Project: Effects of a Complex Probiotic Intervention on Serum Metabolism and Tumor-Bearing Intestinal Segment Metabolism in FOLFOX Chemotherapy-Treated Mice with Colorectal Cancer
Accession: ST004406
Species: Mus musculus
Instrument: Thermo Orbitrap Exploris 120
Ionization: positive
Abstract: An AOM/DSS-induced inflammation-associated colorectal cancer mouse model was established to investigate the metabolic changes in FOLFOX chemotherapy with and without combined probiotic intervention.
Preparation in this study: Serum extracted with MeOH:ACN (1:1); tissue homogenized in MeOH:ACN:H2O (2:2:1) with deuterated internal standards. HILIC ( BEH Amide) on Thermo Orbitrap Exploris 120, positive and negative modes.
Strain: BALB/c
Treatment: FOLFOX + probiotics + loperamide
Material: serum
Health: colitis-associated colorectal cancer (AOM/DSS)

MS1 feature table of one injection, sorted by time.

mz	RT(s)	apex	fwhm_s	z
102.128	6	1.5e6	3	-
88.076	8	1.3e6	12	-
74.099	11	1.5e5	8	-
163.050	12	1.4e5	2	-
527.258	13	3.2e5	3	-
152.071	13	8.0e4	2	-
323.059	14	2.5e6	3	-
504.324	14	1.4e6	3	-
110.060	15	1.3e6	3	-
351.017	15	5.5e5	3	-
968.770	15	2.7e6	3	-
758.222	15	1.8e6	2	-
248.070	15	1.7e6	3	-
759.223	15	1.5e6	2	-
892.740	15	1.4e6	3	-
151.087	15	1.1e6	2	-
846.755	16	3.4e6	3	1
970.785	16	3.4e6	3	1
313.274	16	3.4e6	3	-
1012.773	16	3.3e6	3	-
337.274	16	3.2e6	3	-
618.477	16	2.8e6	3	-
848.770	16	2.7e6	3	1
383.368	16	2.2e6	3	-
367.336	16	2.0e6	3	-
868.739	16	1.9e6	3	-
844.739	16	1.8e6	3	-
395.365	17	2.5e6	3	-
397.381	17	1.7e6	3	-
308.295	17	1.6e6	3	-
335.022	17	1.6e6	5	-
452.394	17	2.0e6	3	-
380.337	17	1.5e6	3	-
237.149	17	1.2e6	4	-
363.311	17	1.2e6	3	-
750.541	19	3.6e6	5	1
92.734	19	3.3e6	2	-
770.608	19	2.7e6	3	-
718.574	19	1.9e6	3	-
860.615	19	1.6e6	2	-
84.395	19	1.4e6	2	-
854.570	19	1.0e6	3	-
288.290	19	9.7e5	5	-
89.843	19	3.5e6	3	-
754.574	19	3.3e6	4	1
724.527	19	3.3e6	3	1
820.526	19	3.1e6	4	1
824.656	19	2.9e6	3	-
822.598	19	2.7e6	3	1
848.657	19	2.7e6	3	1
822.641	19	2.5e6	3	1
85.843	19	2.4e6	3	-
828.552	19	2.4e6	4	-
84.283	19	2.1e6	3	-
794.567	19	2.0e6	4	-
88.958	19	1.5e6	3	-
846.637	19	1.4e6	3	1
87.736	19	1.4e6	3	-
700.527	19	1.4e6	3	-
848.614	19	1.3e6	3	-
826.671	19	1.3e6	3	-
720.590	19	1.3e6	3	-
844.526	19	1.3e6	4	-
86.951	19	1.1e6	3	-
90.515	19	7.7e5	3	-
843.666	19	7.2e5	3	-
853.687	19	6.7e5	3	-
88.503	19	5.0e5	4	-
304.300	20	2.8e6	2	-
809.651	20	2.6e6	3	-
848.558	20	2.5e6	4	1
730.576	20	2.0e6	3	-
804.593	20	1.9e6	3	-
728.558	20	1.8e6	3	-
86.728	20	1.3e6	4	-
774.638	20	1.3e6	3	-
856.583	20	1.3e6	4	-
802.670	20	1.2e6	3	-
828.686	20	8.5e5	3	-
717.593	20	7.1e5	3	-
854.701	20	7.1e5	2	-
878.698	20	6.9e5	3	-
86.840	20	5.6e5	4	-
91.618	20	4.9e5	3	-
785.654	21	3.5e6	3	-
799.670	21	3.2e6	3	-
689.559	21	2.9e6	3	-
729.593	21	2.4e6	3	-
78.175	21	2.1e6	3	-
259.152	21	1.6e6	3	-
835.665	21	1.1e6	3	-
90.410	21	1.0e6	3	-
78.287	21	8.3e5	3	-
675.544	21	8.1e5	3	-
833.652	21	7.7e5	3	-
90.521	21	5.4e5	3	-
851.638	21	4.1e5	3	-
725.560	21	1.6e6	3	-
772.526	21	7.4e5	3	-
317.193	21	4.1e5	3	-
877.805	21	3.3e5	3	-
172.133	22	1.8e6	4	-
295.211	22	1.4e6	6	-
186.149	22	2.7e5	4	-
556.442	22	2.3e5	3	-
235.108	22	1.9e5	3	-
193.143	23	9.9e5	5	-
99.055	23	5.3e5	5	-
216.196	23	4.9e5	3	-
90.091	23	4.9e5	14	-
132.102	23	4.2e5	10	-
644.495	23	2.7e5	3	-
109.101	23	2.6e5	4	-
100.112	23	2.2e5	4	-
438.378	23	2.1e5	3	-
685.203	23	1.7e5	3	-
281.196	23	3.4e6	3	-
137.071	23	1.4e6	3	-
381.311	23	1.3e6	3	-
298.222	23	1.0e6	3	-
114.066	23	8.9e5	6	-
316.145	23	8.8e5	4	-
144.081	23	8.1e5	3	-
86.096	23	8.1e5	10	-
349.201	23	6.3e5	5	-
303.178	23	4.5e5	4	-
132.044	23	4.4e5	3	-
570.458	23	3.8e5	12	-
118.086	23	3.6e5	12	-
628.500	23	2.8e5	11	-
540.447	23	2.6e5	11	-
366.227	23	2.6e5	3	-
672.526	23	2.5e5	5	-
104.071	23	2.3e5	3	-
482.405	23	2.1e5	3	-
321.243	24	3.5e6	3	-
345.243	24	3.0e6	3	-
179.128	24	2.5e6	3	-
285.076	24	2.2e6	3	-
245.136	24	2.0e6	4	-
347.258	24	2.0e6	3	-
117.102	24	1.8e6	3	-
88.076	24	1.6e6	12	-
146.060	24	1.4e6	3	-
219.076	24	1.3e6	4	-
220.108	24	1.1e6	5	-
148.039	24	1.1e6	3	-
157.076	24	1.1e6	5	-
103.075	24	9.8e5	5	-
168.069	24	6.5e5	3	-
159.092	24	6.0e5	5	-
261.110	24	5.5e5	3	-
187.087	24	5.0e5	6	-
147.102	24	4.5e5	3	-
147.055	24	4.5e5	4	-
614.484	24	4.2e5	11	-
201.110	24	3.9e5	3	-
161.117	24	3.8e5	4	-
526.431	24	3.4e5	13	-
314.129	24	3.2e5	6	-
288.253	24	3.1e5	3	-
496.420	24	2.2e5	11	-
172.063	25	3.0e6	3	-
364.285	25	2.3e6	4	-
757.563	25	2.2e6	2	-
329.248	25	2.1e6	3	-
283.206	25	2.0e6	2	-
165.091	25	1.9e6	2	-
284.207	25	1.7e6	3	-
741.529	25	1.5e6	6	-
299.201	25	1.5e6	2	-
742.537	25	1.4e6	4	-
233.128	25	1.3e6	2	-
768.553	25	1.3e6	5	-
172.087	25	9.7e5	5	-
155.060	25	8.4e5	2	-
149.071	25	6.2e5	3	-
125.071	25	4.5e5	11	-
129.102	25	4.3e5	7	-
156.068	25	3.3e5	5	-
192.159	25	3.0e6	3	-
221.092	25	2.7e6	4	-
523.317	25	2.7e6	2	-
285.221	25	2.5e6	3	-
231.120	25	2.4e6	3	-
295.227	25	2.0e6	3	-
305.248	25	1.8e6	3	-
277.216	25	1.8e6	3	-
165.112	25	1.7e6	3	-
99.092	25	1.1e6	17	-
627.535	25	7.2e5	2	-
254.196	25	6.7e5	3	-
293.211	25	3.7e5	3	-
333.206	25	3.2e5	7	-
902.576	26	2.6e6	3	1
100.076	26	1.5e6	3	-
253.165	26	9.7e5	3	-
233.092	26	8.2e5	9	-
185.071	26	6.3e5	5	-
359.150	26	4.6e5	6	-
